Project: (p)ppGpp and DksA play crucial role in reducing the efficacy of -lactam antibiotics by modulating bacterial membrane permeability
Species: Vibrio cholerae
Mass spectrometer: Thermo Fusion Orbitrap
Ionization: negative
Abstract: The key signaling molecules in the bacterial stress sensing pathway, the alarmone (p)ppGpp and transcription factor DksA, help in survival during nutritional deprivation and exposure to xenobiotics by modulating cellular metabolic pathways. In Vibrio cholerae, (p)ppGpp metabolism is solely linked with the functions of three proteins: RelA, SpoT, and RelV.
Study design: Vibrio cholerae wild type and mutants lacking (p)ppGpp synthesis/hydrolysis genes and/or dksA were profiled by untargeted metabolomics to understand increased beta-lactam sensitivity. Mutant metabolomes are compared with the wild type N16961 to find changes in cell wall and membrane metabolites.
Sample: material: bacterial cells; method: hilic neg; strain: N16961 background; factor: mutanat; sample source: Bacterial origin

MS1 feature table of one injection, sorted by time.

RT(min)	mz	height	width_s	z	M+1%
21.18	137.024	5.3e3	99	-	-
21.18	142.051	5.1e3	48	-	-
21.18	215.960	4.8e3	30	-	-
21.21	184.886	9.2e3	27	-	-
21.21	169.877	7.9e3	20	-	-
21.21	218.960	7.7e3	34	-	-
21.21	230.980	4.8e3	30	-	-
21.24	496.651	8.1e3	101	-	-
21.24	376.713	7.0e3	113	-	-
21.24	186.883	5.2e3	32	-	-
21.24	225.186	4.9e3	76	-	-
21.30	320.747	2.5e4	105	-	-
21.30	396.677	1.8e4	112	-	-
21.30	450.646	4.9e3	30	-	-
21.33	208.931	8.3e3	32	-	-
21.33	207.139	7.5e3	105	-	-
21.36	322.744	3.0e4	99	-	-
21.36	398.674	1.4e4	83	-	-
21.36	177.845	6.1e3	37	-	-
21.36	160.844	6.0e3	21	-	-
21.36	622.469	5.2e3	12	-	-
21.39	201.802	1.7e4	76	-	-
21.39	262.846	1.1e4	300	-	-
21.39	436.670	6.4e3	97	-	-
21.39	516.701	6.2e3	120	-	-
21.42	552.613	7.6e3	110	-	-
21.42	179.842	6.2e3	34	-	-
21.42	534.589	5.5e3	30	-	-
21.42	158.847	5.2e3	32	-	-
21.42	526.574	5.2e3	20	-	-
21.45	410.711	7.3e3	67	-	-
21.48	492.657	8.2e3	76	-	-
21.48	566.589	5.7e3	39	-	-
21.50	193.816	9.1e3	55	-	-
21.50	370.991	5.2e3	14	-	-
21.53	164.836	2.6e4	37	-	-
21.53	324.742	1.4e4	108	-	-
21.53	478.680	8.0e3	96	-	-
21.53	458.630	5.6e3	51	-	-
21.56	306.853	5.5e3	108	-	-
